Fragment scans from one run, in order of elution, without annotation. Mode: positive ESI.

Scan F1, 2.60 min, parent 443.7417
strong (>30%): 363.176 235.119 217.118
medium (5-30%): 391.170 364.178 339.203 314.170 294.119 276.109 273.162 266.125 236.122 227.103 217.083 213.123 213.087 209.094 208.107 207.124 201.123 197.128 195.113 185.130 183.148 181.096 173.127 169.133 166.062 155.087 138.064 130.049 129.102 120.079 110.072 86.096 84.044

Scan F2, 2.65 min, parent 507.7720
strong (>30%): 474.209 363.178 314.170 266.124 263.138 217.118 213.123 116.071 110.071
medium (5-30%): 491.234 476.259 475.211 473.223 446.214 364.179 346.153 345.165 315.174 264.139 249.098 235.118 218.121 214.124 209.091 208.108 199.142 199.108 197.129 191.082 183.148 181.097 180.113 171.149 155.093 129.102 120.081

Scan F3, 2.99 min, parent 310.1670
strong (>30%): 181.076
medium (5-30%): 308.102 290.092 264.113 263.101 262.096 248.091 247.088 244.166 219.091 182.080 154.066 147.115 130.087 129.104 120.080 104.052
weak (<5%): 300.172 291.092 280.113 265.114 249.089 245.167 221.106 220.096 217.135 217.075 180.071 175.121 163.049 155.067 151.087 130.064 116.072 111.089 110.072

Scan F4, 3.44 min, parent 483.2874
strong (>30%): 215.139 183.150
medium (5-30%): 426.271 409.244 391.233 365.217 313.151 312.190 308.197 294.182 230.115 229.152 216.142 212.147 212.103 211.145 195.113 184.152 169.134 167.118 129.102 126.091 126.056 86.098
weak (<5%): 421.281 410.246 316.187 309.200 268.164 199.110 197.128 185.094 155.082 116.073 98.061 84.047

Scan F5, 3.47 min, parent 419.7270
strong (>30%): 337.223 252.134 245.129 230.114 217.134 213.088 183.149 155.082 127.086
medium (5-30%): 399.202 371.208 365.218 338.225 302.152 285.197 284.139 246.133 240.170 231.118 224.140 218.138 172.112 156.085 138.129 133.062 120.081 110.072
weak (<5%): 342.183 253.138 215.139 211.145 188.144 134.067 126.056 86.099 84.082

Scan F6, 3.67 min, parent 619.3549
strong (>30%): 540.006 360.191 245.129 217.134
medium (5-30%): 558.016 477.988 475.994 455.987 415.971 413.976 393.969 361.194 340.132 331.954 326.206 294.156 263.139 261.090 246.131 233.095 229.154 223.155 218.137 211.144 185.092 183.150 181.073 167.082 153.078 120.081 116.071 110.072
weak (<5%): 541.010 505.210 358.143 251.150

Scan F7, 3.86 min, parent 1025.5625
strong (>30%): 1025.563 828.429 827.426 781.458
medium (5-30%): 829.432 783.462 782.462 682.391 653.399 584.325 583.322 486.264 472.290 456.269 455.263 427.261 373.172 355.161 342.179 326.207 245.115 230.114
weak (<5%): 830.434 810.397 730.368 555.323 473.290 360.192 359.205 343.185 296.195 244.130 229.155 213.122 211.145 199.144

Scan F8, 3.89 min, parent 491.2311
strong (>30%): 213.123
medium (5-30%): 251.121 214.126 206.099 120.081 116.071
weak (<5%): 279.118 252.123 245.126 229.154 229.115 226.120 223.145 217.133 215.131 211.142 207.102 183.147 158.097 134.072 133.082 132.079 130.064 117.075 110.072 105.071 104.053

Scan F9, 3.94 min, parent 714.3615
strong (>30%): 244.129
medium (5-30%): 609.347 577.295 427.252 413.204 365.217 360.189 337.223 326.207 314.173 282.108 263.139 261.125 252.131 245.131 230.115 229.154 227.103 222.103 217.130 213.122 211.144 183.150 155.081 147.076 120.082 116.070
weak (<5%): 390.191 340.131 279.142 251.148 231.115 226.116 215.138 213.087 167.077

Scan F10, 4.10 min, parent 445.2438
strong (>30%): 245.128 229.154 217.133 155.082 136.076
medium (5-30%): 399.201 383.227 371.207 302.146 286.176 271.107 263.139 253.095 252.135 246.133 236.147 235.144 233.129 230.158 218.135 190.048 186.112 183.150 137.078 129.102 127.087 120.081 116.070 110.069 91.055
weak (<5%): 417.208 384.233 270.144 261.126 240.167 119.049

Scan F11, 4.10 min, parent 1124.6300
strong (>30%): 1124.630 927.501 926.497 781.459
medium (5-30%): 1120.648 928.497 878.497 783.470 782.462 712.387 653.398 594.324 585.324 584.321 583.324 487.200 486.270 472.237 455.263 454.226 427.267 383.231 361.200 360.192 344.180 342.182 326.207 314.171 312.188 289.149 263.138 245.128 230.113 229.155 199.142 186.121

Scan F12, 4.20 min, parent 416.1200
strong (>30%): 361.108 354.104 352.103 338.103 331.097 329.102 322.095 320.097 317.101 315.101 309.102 308.097 306.097 303.105 302.097 299.089 297.094 296.096 294.099 292.083 288.093 287.090 285.095 279.093 278.089 277.095 276.090 274.100 273.092 270.090 264.087 251.098 250.089 238.088 160.113 116.071

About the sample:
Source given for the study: environmental samples
Instrument: maXis
Preparation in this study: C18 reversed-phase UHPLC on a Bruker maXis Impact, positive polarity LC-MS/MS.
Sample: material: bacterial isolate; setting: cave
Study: Cave Bacteria Metabolic Profiling
Tags: Cave Bacteria
